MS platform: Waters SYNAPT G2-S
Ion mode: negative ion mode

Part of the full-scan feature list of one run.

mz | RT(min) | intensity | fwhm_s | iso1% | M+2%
211.061 | 3.15 | 1.9e3 | 6 | - | -
342.098 | 3.15 | 4.5e2 | 9 | - | -
429.176 | 3.15 | 3.7e2 | 18 | - | -
527.049 | 3.15 | 3.3e2 | 7 | - | -
222.077 | 3.16 | 3.6e3 | 19 | - | -
262.112 | 3.16 | 2.7e3 | 5 | - | -
489.140 | 3.16 | 1.1e3 | 5 | - | -
431.192 | 3.16 | 1.0e3 | 6 | - | -
547.145 | 3.16 | 6.8e2 | 3 | - | -
124.007 | 3.16 | 6.6e2 | 7 | - | -
315.181 | 3.16 | 4.0e2 | 18 | - | -
828.219 | 3.16 | 4.0e2 | 11 | - | -
297.169 | 3.16 | 3.2e2 | 25 | - | -
625.141 | 3.16 | 3.2e2 | 11 | - | -
495.074 | 3.16 | 3.1e2 | 6 | - | -
319.211 | 3.16 | 2.9e2 | 10 | - | -
411.129 | 3.16 | 2.5e2 | 12 | - | -
248.092 | 3.18 | 4.4e3 | 4 | - | -
358.150 | 3.18 | 2.7e3 | 4 | - | -
243.123 | 3.18 | 1.1e3 | 11 | - | -
317.160 | 3.18 | 7.7e2 | 4 | - | -
199.134 | 3.18 | 7.3e2 | 7 | - | -
415.122 | 3.18 | 7.2e2 | 4 | - | -
157.087 | 3.18 | 6.4e2 | 4 | - | -
238.108 | 3.18 | 6.0e2 | 7 | - | -
350.092 | 3.18 | 5.0e2 | 6 | - | -
343.140 | 3.18 | 4.9e2 | 7 | - | -
185.118 | 3.18 | 3.0e2 | 6 | - | -
639.153 | 3.18 | 2.9e2 | 14 | - | -
276.091 | 3.20 | 2.3e3 | 4 | - | -
171.102 | 3.20 | 2.3e3 | 4 | - | -
439.161 | 3.20 | 2.2e3 | 4 | - | -
236.093 | 3.20 | 1.4e3 | 6 | - | -
128.035 | 3.20 | 1.4e3 | 3 | - | -
226.108 | 3.20 | 1.2e3 | 3 | - | -
200.129 | 3.20 | 1.0e3 | 4 | - | -
405.211 | 3.20 | 1.0e3 | 3 | - | -
162.022 | 3.20 | 9.6e2 | 5 | - | -
371.083 | 3.20 | 8.3e2 | 4 | - | -
273.170 | 3.20 | 7.6e2 | 7 | - | -
261.134 | 3.20 | 5.5e2 | 4 | - | -
190.017 | 3.20 | 5.3e2 | 29 | - | -
399.039 | 3.20 | 3.7e2 | 10 | - | -
401.144 | 3.20 | 2.9e2 | 16 | - | -
158.061 | 3.21 | 5.3e3 | 4 | - | -
217.145 | 3.21 | 3.2e3 | 4 | - | -
417.212 | 3.21 | 1.4e3 | 7 | - | -
402.186 | 3.21 | 1.4e3 | 4 | - | -
403.160 | 3.21 | 1.2e3 | 4 | - | -
389.146 | 3.21 | 1.1e3 | 5 | - | -
272.054 | 3.21 | 1.1e3 | 4 | - | -
212.092 | 3.21 | 8.1e2 | 6 | - | -
255.124 | 3.21 | 6.4e2 | 5 | - | -
205.006 | 3.21 | 6.4e2 | 7 | - | -
333.192 | 3.21 | 5.8e2 | 15 | - | -
305.112 | 3.21 | 5.0e2 | 7 | - | -
260.151 | 3.21 | 4.6e2 | 5 | - | -
611.142 | 3.21 | 3.8e2 | 33 | - | -
480.087 | 3.21 | 3.5e2 | 22 | - | -
493.133 | 3.21 | 3.2e2 | 4 | - | -
207.066 | 3.21 | 2.6e2 | 11 | - | -
240.124 | 3.23 | 4.8e3 | 4 | 22 | -
385.150 | 3.23 | 2.0e3 | 5 | - | -
461.071 | 3.23 | 8.8e2 | 5 | - | -
375.164 | 3.23 | 8.7e2 | 14 | - | -
391.140 | 3.23 | 8.0e2 | 3 | - | -
638.142 | 3.23 | 6.5e2 | 13 | - | -
609.147 | 3.23 | 3.9e2 | 8 | - | -
310.128 | 3.23 | 3.6e2 | 9 | - | -
539.128 | 3.23 | 3.0e2 | 7 | - | -
691.120 | 3.23 | 2.6e2 | 14 | - | -
449.107 | 3.23 | 2.6e2 | 8 | - | -
271.155 | 3.25 | 3.6e3 | 5 | 18 | -
193.035 | 3.25 | 1.5e3 | 4 | - | -
333.156 | 3.25 | 1.2e3 | 5 | - | -
213.076 | 3.25 | 1.0e3 | 3 | - | -
379.197 | 3.25 | 7.4e2 | 6 | - | -
418.165 | 3.25 | 4.8e2 | 15 | - | -
167.071 | 3.25 | 4.3e2 | 11 | - | -
311.151 | 3.25 | 4.3e2 | 7 | - | -
335.171 | 3.25 | 4.0e2 | 5 | - | -
405.174 | 3.25 | 3.3e2 | 8 | - | -
681.204 | 3.25 | 3.0e2 | 10 | - | -
565.116 | 3.25 | 3.0e2 | 22 | - | -
134.061 | 3.25 | 2.8e2 | 9 | - | -
195.065 | 3.25 | 2.8e2 | 10 | - | -
161.044 | 3.25 | 2.6e2 | 20 | - | -
435.223 | 3.27 | 2.9e3 | 4 | - | -
371.096 | 3.27 | 1.1e3 | 4 | - | -
389.181 | 3.27 | 1.1e3 | 9 | - | -
501.196 | 3.27 | 9.7e2 | 6 | - | -
301.166 | 3.27 | 8.9e2 | 6 | - | -
308.154 | 3.27 | 6.7e2 | 9 | - | -
372.150 | 3.27 | 2.8e2 | 15 | - | -
433.114 | 3.28 | 4.3e3 | 6 | 19 | -
267.030 | 3.28 | 2.6e3 | 6 | 22 | -
238.072 | 3.28 | 2.6e3 | 5 | - | -
258.135 | 3.28 | 2.2e3 | 6 | - | -
637.141 | 3.28 | 1.7e3 | 15 | 19 | -
508.222 | 3.28 | 9.2e2 | 9 | 41 | -
250.145 | 3.28 | 8.7e2 | 4 | - | -
511.053 | 3.28 | 8.1e2 | 6 | - | -
415.160 | 3.28 | 6.8e2 | 14 | - | -
453.176 | 3.28 | 6.8e2 | 11 | - | -
285.171 | 3.28 | 6.1e2 | 11 | - | -
174.955 | 3.28 | 5.3e2 | 8 | - | -
325.093 | 3.28 | 5.0e2 | 6 | - | -
194.081 | 3.28 | 4.2e2 | 11 | - | -
405.179 | 3.28 | 3.5e2 | 13 | - | -
359.135 | 3.30 | 4.3e3 | 5 | 22 | -
269.045 | 3.30 | 2.4e3 | 7 | 20 | -
418.209 | 3.30 | 1.9e3 | 5 | - | -
407.192 | 3.30 | 1.8e3 | 5 | - | -
467.059 | 3.30 | 1.4e3 | 6 | - | -
477.103 | 3.30 | 6.4e2 | 5 | - | -
291.181 | 3.30 | 5.5e2 | 8 | - | -
287.186 | 3.30 | 4.6e2 | 13 | - | -
403.186 | 3.30 | 3.7e2 | 9 | - | -
367.175 | 3.30 | 2.9e2 | 8 | - | -
419.098 | 3.33 | 4.1e3 | 5 | - | -
223.108 | 3.33 | 2.2e3 | 5 | - | -
419.228 | 3.33 | 1.5e3 | 7 | - | -
425.182 | 3.33 | 1.4e3 | 5 | - | -
429.212 | 3.33 | 8.5e2 | 8 | - | -
499.158 | 3.33 | 7.3e2 | 9 | - | -
420.177 | 3.33 | 4.8e2 | 5 | - | -
665.282 | 3.33 | 4.5e2 | 6 | - | -
333.008 | 3.33 | 2.7e2 | 14 | - | -
497.070 | 3.35 | 3.4e3 | 3 | - | -
737.205 | 3.35 | 2.9e3 | 3 | - | -
248.092 | 3.35 | 2.2e3 | 5 | - | -
224.093 | 3.35 | 2.1e3 | 4 | - | -
336.965 | 3.35 | 5.9e2 | 4 | - | -
227.038 | 3.35 | 3.9e2 | 26 | - | -
539.119 | 3.35 | 3.8e2 | 15 | - | -
466.111 | 3.36 | 4.8e3 | 4 | - | -
461.109 | 3.36 | 3.8e3 | 4 | 28 | -
115.003 | 3.36 | 1.3e3 | 4 | - | -
381.192 | 3.36 | 7.8e2 | 4 | - | -
372.168 | 3.36 | 5.6e2 | 4 | - | -
565.123 | 3.36 | 4.8e2 | 20 | - | -
179.055 | 3.36 | 3.8e2 | 14 | - | -
346.097 | 3.36 | 3.0e2 | 10 | - | -
638.137 | 3.36 | 2.6e2 | 12 | - | -
261.007 | 3.38 | 2.9e3 | 21 | 17 | -
658.207 | 3.38 | 2.4e3 | 4 | - | -
451.127 | 3.38 | 1.9e3 | 3 | - | -
331.139 | 3.38 | 1.6e3 | 5 | - | -
614.259 | 3.38 | 1.5e3 | 3 | - | -
278.106 | 3.38 | 1.4e3 | 11 | - | -
306.995 | 3.38 | 1.2e3 | 19 | - | -
257.012 | 3.38 | 9.4e2 | 9 | - | -
355.140 | 3.38 | 8.8e2 | 4 | - | -
119.050 | 3.38 | 8.6e2 | 3 | - | -
373.150 | 3.38 | 8.3e2 | 7 | - | -
131.050 | 3.38 | 8.3e2 | 4 | - | -
336.040 | 3.38 | 7.8e2 | 5 | - | -
335.170 | 3.38 | 6.6e2 | 3 | - | -
330.156 | 3.38 | 6.6e2 | 4 | - | -
310.074 | 3.38 | 6.2e2 | 3 | - | -
157.014 | 3.38 | 5.2e2 | 7 | - | -
299.149 | 3.38 | 3.7e2 | 10 | - | -
506.202 | 3.38 | 2.9e2 | 4 | - | -
135.045 | 3.38 | 2.6e2 | 17 | - | -
273.007 | 3.40 | 2.0e3 | 40 | - | -
219.069 | 3.40 | 1.8e3 | 6 | - | -
274.069 | 3.40 | 1.8e3 | 6 | - | -
237.113 | 3.40 | 1.7e3 | 3 | - | -
197.081 | 3.40 | 1.3e3 | 4 | - | -
137.097 | 3.40 | 1.1e3 | 7 | - | -
441.176 | 3.40 | 8.6e2 | 5 | - | -
275.023 | 3.40 | 4.8e2 | 22 | - | -
279.044 | 3.40 | 3.7e2 | 10 | - | -
177.055 | 3.40 | 3.2e2 | 28 | - | -
321.155 | 3.41 | 1.9e3 | 4 | - | -
185.081 | 3.41 | 1.9e3 | 4 | - | -
435.224 | 3.41 | 1.8e3 | 6 | 33 | -
459.093 | 3.41 | 1.4e3 | 4 | - | -
269.139 | 3.41 | 7.1e2 | 6 | - | -
683.290 | 3.41 | 6.4e2 | 5 | - | -
228.124 | 3.41 | 6.1e2 | 7 | - | -
200.129 | 3.41 | 5.3e2 | 4 | - | -
449.202 | 3.41 | 4.5e2 | 4 | - | -
378.082 | 3.41 | 4.3e2 | 5 | - | -
360.149 | 3.41 | 3.1e2 | 20 | - | -
455.190 | 3.43 | 5.0e3 | 8 | - | -
247.155 | 3.43 | 3.5e3 | 4 | 16 | -
242.997 | 3.43 | 2.1e3 | 16 | 12 | -
282.134 | 3.43 | 1.9e3 | 4 | - | -
264.124 | 3.43 | 1.7e3 | 4 | - | -
517.161 | 3.43 | 9.6e2 | 7 | - | -
735.383 | 3.43 | 9.0e2 | 3 | - | -
245.139 | 3.43 | 8.9e2 | 8 | - | -
390.209 | 3.43 | 7.5e2 | 7 | - | -
317.197 | 3.43 | 7.4e2 | 5 | - | -
246.007 | 3.43 | 3.0e2 | 11 | - | -
401.147 | 3.43 | 2.6e2 | 4 | - | -
377.145 | 3.45 | 2.6e3 | 6 | 23 | -
168.103 | 3.45 | 2.1e3 | 7 | - | -
186.113 | 3.45 | 1.6e3 | 4 | - | -
244.083 | 3.45 | 1.6e3 | 4 | - | -
200.092 | 3.45 | 8.1e2 | 3 | - | -
163.039 | 3.45 | 8.1e2 | 16 | - | -
215.129 | 3.45 | 6.2e2 | 6 | - | -
283.153 | 3.45 | 6.1e2 | 9 | - | -
399.128 | 3.45 | 5.1e2 | 20 | - | -
241.143 | 3.45 | 4.9e2 | 9 | - | -
787.372 | 3.45 | 4.2e2 | 7 | - | -
485.173 | 3.45 | 4.2e2 | 4 | - | -
130.966 | 3.45 | 3.5e2 | 11 | - | -
402.996 | 3.45 | 2.7e2 | 21 | - | -
713.350 | 3.47 | 4.8e3 | 5 | - | -
265.144 | 3.47 | 2.5e3 | 6 | - | -
489.104 | 3.47 | 1.9e3 | 5 | - | -
533.166 | 3.47 | 1.9e3 | 5 | - | -
735.331 | 3.47 | 1.8e3 | 5 | - | -
283.130 | 3.47 | 1.7e3 | 6 | - | -
407.098 | 3.47 | 1.6e3 | 5 | - | -
319.139 | 3.47 | 1.5e3 | 5 | - | -
647.229 | 3.47 | 1.0e3 | 6 | - | -
159.029 | 3.47 | 3.6e2 | 6 | - | -
202.052 | 3.47 | 3.5e2 | 7 | - | -
392.140 | 3.47 | 2.9e2 | 12 | - | -
121.029 | 3.48 | 3.8e3 | 5 | - | -
141.092 | 3.48 | 2.8e3 | 5 | - | -
606.259 | 3.48 | 2.4e3 | 6 | 22 | -
471.090 | 3.48 | 2.4e3 | 5 | 29 | -
813.365 | 3.48 | 1.7e3 | 4 | 38 | -
237.040 | 3.48 | 1.6e3 | 6 | - | -
687.157 | 3.48 | 1.4e3 | 5 | - | -
381.013 | 3.48 | 1.2e3 | 23 | - | -
456.193 | 3.48 | 1.2e3 | 7 | - | -
207.064 | 3.48 | 9.4e2 | 7 | - | -
353.034 | 3.48 | 8.9e2 | 28 | - | -
487.127 | 3.48 | 8.4e2 | 9 | - | -
505.172 | 3.48 | 8.2e2 | 5 | - | -
315.087 | 3.48 | 7.7e2 | 5 | - | -
648.235 | 3.48 | 7.3e2 | 7 | - | -
369.191 | 3.48 | 7.2e2 | 5 | - | -
491.120 | 3.48 | 5.9e2 | 15 | - | -
333.191 | 3.48 | 5.2e2 | 9 | - | -
507.154 | 3.48 | 3.9e2 | 9 | - | -
751.375 | 3.51 | 5.0e3 | 4 | 35 | 11
433.114 | 3.51 | 3.1e3 | 5 | 19 | -
261.134 | 3.51 | 1.5e3 | 5 | - | -
833.287 | 3.51 | 1.2e3 | 4 | - | -
628.241 | 3.51 | 1.1e3 | 7 | - | -
365.087 | 3.51 | 9.3e2 | 5 | - | -
142.087 | 3.51 | 7.6e2 | 5 | - | -
139.112 | 3.51 | 4.2e2 | 7 | - | -
479.109 | 3.51 | 3.6e2 | 37 | - | -
687.322 | 3.51 | 3.2e2 | 7 | - | -
256.156 | 3.51 | 3.1e2 | 6 | - | -
320.117 | 3.53 | 1.5e3 | 11 | 17 | -
508.222 | 3.53 | 8.8e2 | 10 | 38 | -
389.143 | 3.53 | 8.6e2 | 8 | - | -
467.061 | 3.53 | 7.7e2 | 4 | - | -
431.154 | 3.53 | 4.1e2 | 9 | - | -
187.098 | 3.53 | 3.6e2 | 12 | - | -
318.138 | 3.53 | 3.4e2 | 8 | - | -
371.081 | 3.55 | 3.2e3 | 6 | - | -
243.077 | 3.55 | 2.0e3 | 4 | - | -
240.124 | 3.55 | 2.0e3 | 6 | - | -
469.075 | 3.55 | 1.9e3 | 5 | - | -
651.157 | 3.55 | 1.6e3 | 4 | - | -
269.045 | 3.55 | 1.2e3 | 7 | - | -
433.208 | 3.55 | 9.9e2 | 5 | - | -
607.129 | 3.55 | 8.5e2 | 21 | 41 | -
100.004 | 3.55 | 7.7e2 | 4 | - | -
332.117 | 3.55 | 7.3e2 | 8 | - | -
377.197 | 3.55 | 6.5e2 | 12 | - | -
171.102 | 3.55 | 6.0e2 | 6 | - | -
174.956 | 3.55 | 5.0e2 | 15 | - | -
279.135 | 3.55 | 4.5e2 | 9 | - | -
217.108 | 3.55 | 2.7e2 | 17 | - | -
321.155 | 3.56 | 3.4e3 | 7 | 17 | -
380.175 | 3.56 | 1.5e3 | 5 | - | -
231.123 | 3.56 | 1.3e3 | 5 | - | -
477.234 | 3.56 | 1.1e3 | 3 | - | -
392.183 | 3.56 | 8.7e2 | 4 | - | -
273.171 | 3.56 | 7.6e2 | 5 | - | -
193.050 | 3.56 | 7.4e2 | 28 | - | -
410.182 | 3.56 | 4.7e2 | 4 | - | -
374.171 | 3.56 | 4.1e2 | 4 | - | -
197.082 | 3.56 | 4.1e2 | 7 | - | -
339.054 | 3.56 | 4.0e2 | 31 | - | -
582.223 | 3.56 | 3.1e2 | 6 | - | -
259.118 | 3.56 | 2.9e2 | 9 | - | -
417.213 | 3.58 | 1.3e3 | 6 | - | -
461.108 | 3.58 | 7.6e2 | 4 | - | -
431.099 | 3.58 | 5.2e2 | 5 | - | -
371.134 | 3.58 | 4.6e2 | 5 | - | -
199.134 | 3.58 | 2.8e2 | 6 | - | -
274.011 | 3.58 | 2.7e2 | 20 | - | -
379.177 | 3.58 | 2.7e2 | 16 | - | -
359.135 | 3.60 | 2.4e3 | 4 | 22 | 11
371.171 | 3.60 | 2.1e3 | 5 | - | -
248.006 | 3.60 | 2.0e3 | 27 | - | -
413.146 | 3.60 | 1.9e3 | 5 | - | -
489.067 | 3.60 | 1.1e3 | 4 | - | -
393.081 | 3.60 | 8.2e2 | 4 | - | -
248.096 | 3.60 | 7.9e2 | 9 | - | -
359.170 | 3.60 | 4.3e2 | 5 | - | -
404.174 | 3.60 | 3.6e2 | 5 | - | -
215.092 | 3.60 | 3.4e2 | 8 | - | -
128.035 | 3.60 | 3.1e2 | 7 | - | -
511.050 | 3.60 | 3.1e2 | 10 | - | -
463.090 | 3.60 | 2.6e2 | 9 | - | -
193.035 | 3.61 | 2.5e3 | 5 | - | -
177.096 | 3.61 | 2.1e3 | 4 | - | -
218.086 | 3.61 | 1.6e3 | 4 | - | -
271.155 | 3.61 | 1.4e3 | 5 | - | -
399.127 | 3.61 | 1.2e3 | 8 | - | -
421.162 | 3.61 | 4.0e2 | 20 | - | -
343.139 | 3.61 | 3.8e2 | 7 | - | -
362.162 | 3.61 | 3.8e2 | 17 | - | -
432.198 | 3.61 | 3.2e2 | 8 | - | -
223.096 | 3.61 | 2.9e2 | 14 | - | -
127.076 | 3.61 | 2.8e2 | 7 | - | -
297.134 | 3.61 | 2.7e2 | 8 | - | -
239.129 | 3.63 | 4.7e3 | 5 | - | -
447.130 | 3.63 | 5.6e2 | 4 | - | -
349.150 | 3.63 | 3.6e2 | 4 | - | -
270.009 | 3.63 | 3.6e2 | 22 | - | -
299.149 | 3.63 | 3.4e2 | 14 | - | -
284.151 | 3.63 | 3.3e2 | 4 | - | -
502.021 | 3.63 | 3.0e2 | 14 | - | -
155.107 | 3.63 | 2.8e2 | 10 | - | -
282.137 | 3.63 | 2.6e2 | 13 | - | -
184.098 | 3.65 | 3.8e3 | 6 | 10 | -
240.124 | 3.65 | 2.0e3 | 6 | - | -
345.155 | 3.65 | 1.6e3 | 9 | - | -
422.148 | 3.65 | 9.5e2 | 7 | - | -
415.198 | 3.65 | 8.3e2 | 8 | - | -
137.024 | 3.65 | 7.4e2 | 6 | - | -
471.090 | 3.65 | 6.5e2 | 7 | - | -
266.994 | 3.65 | 5.3e2 | 14 | - | -
199.097 | 3.65 | 5.2e2 | 9 | - | -
252.085 | 3.65 | 4.2e2 | 7 | - | -
459.091 | 3.65 | 3.9e2 | 13 | - | -
656.231 | 3.67 | 3.0e3 | 5 | - | -
867.236 | 3.67 | 2.3e3 | 4 | - | -
805.328 | 3.67 | 2.3e3 | 5 | - | -
273.076 | 3.67 | 1.9e3 | 6 | - | -
218.049 | 3.67 | 1.9e3 | 17 | - | -
247.009 | 3.67 | 8.3e2 | 12 | - | -
198.113 | 3.67 | 7.4e2 | 5 | - | -
171.138 | 3.67 | 5.5e2 | 5 | - | -
362.166 | 3.67 | 5.2e2 | 20 | - | -
624.203 | 3.67 | 4.8e2 | 12 | - | -
647.124 | 3.67 | 3.2e2 | 34 | - | -
827.304 | 3.67 | 3.2e2 | 9 | - | -
175.098 | 3.69 | 3.4e3 | 4 | - | -
625.142 | 3.69 | 2.5e3 | 20 | 34 | 16
485.107 | 3.69 | 2.3e3 | 5 | - | -
241.087 | 3.69 | 1.7e3 | 5 | - | -
873.202 | 3.69 | 1.3e3 | 4 | - | -
455.076 | 3.69 | 1.1e3 | 4 | - | -
435.224 | 3.69 | 1.1e3 | 6 | - | -
501.071 | 3.69 | 8.4e2 | 7 | - | -
449.205 | 3.69 | 4.5e2 | 10 | - | -
297.171 | 3.69 | 4.0e2 | 7 | - | -
135.045 | 3.69 | 3.1e2 | 10 | - | -
103.003 | 3.69 | 2.7e2 | 8 | - | -
218.997 | 3.71 | 5.1e3 | 26 | - | -
269.046 | 3.71 | 4.4e3 | 6 | - | -
622.193 | 3.71 | 1.9e3 | 4 | - | -
272.055 | 3.71 | 1.3e3 | 3 | - | -
267.124 | 3.71 | 9.1e2 | 7 | - | -
139.040 | 3.71 | 5.7e2 | 22 | - | -
211.061 | 3.71 | 4.5e2 | 19 | - | -
445.079 | 3.73 | 3.8e3 | 7 | 24 | -
445.106 | 3.73 | 1.2e3 | 5 | - | -
665.285 | 3.73 | 1.2e3 | 6 | - | -
871.233 | 3.73 | 9.1e2 | 5 | 50 | -
493.094 | 3.73 | 8.2e2 | 6 | - | -
230.997 | 3.73 | 5.4e2 | 16 | - | -
189.003 | 3.73 | 4.7e2 | 30 | - | -
672.131 | 3.73 | 4.4e2 | 6 | - | -
300.018 | 3.73 | 2.9e2 | 9 | - | -
257.015 | 3.73 | 2.8e2 | 9 | - | -
249.009 | 3.73 | 2.6e2 | 19 | - | -
658.179 | 3.75 | 5.2e3 | 4 | - | -
409.142 | 3.75 | 4.1e3 | 5 | - | -
327.109 | 3.75 | 2.7e3 | 4 | - | -
303.992 | 3.75 | 2.3e3 | 5 | - | -
319.139 | 3.75 | 1.4e3 | 7 | - | -
463.059 | 3.75 | 1.0e3 | 5 | - | -
311.149 | 3.75 | 9.1e2 | 8 | - | -
331.140 | 3.75 | 9.0e2 | 4 | - | -
158.061 | 3.75 | 8.2e2 | 4 | - | -
232.977 | 3.75 | 7.9e2 | 16 | - | -
131.050 | 3.75 | 7.7e2 | 4 | - | -
443.191 | 3.75 | 7.7e2 | 5 | - | -
666.149 | 3.75 | 4.2e2 | 4 | - | -
885.221 | 3.75 | 4.1e2 | 7 | - | -
411.166 | 3.75 | 3.7e2 | 16 | - | -
287.059 | 3.75 | 3.6e2 | 8 | - | -
489.105 | 3.75 | 3.6e2 | 5 | - | -
535.110 | 3.75 | 3.6e2 | 17 | - | -
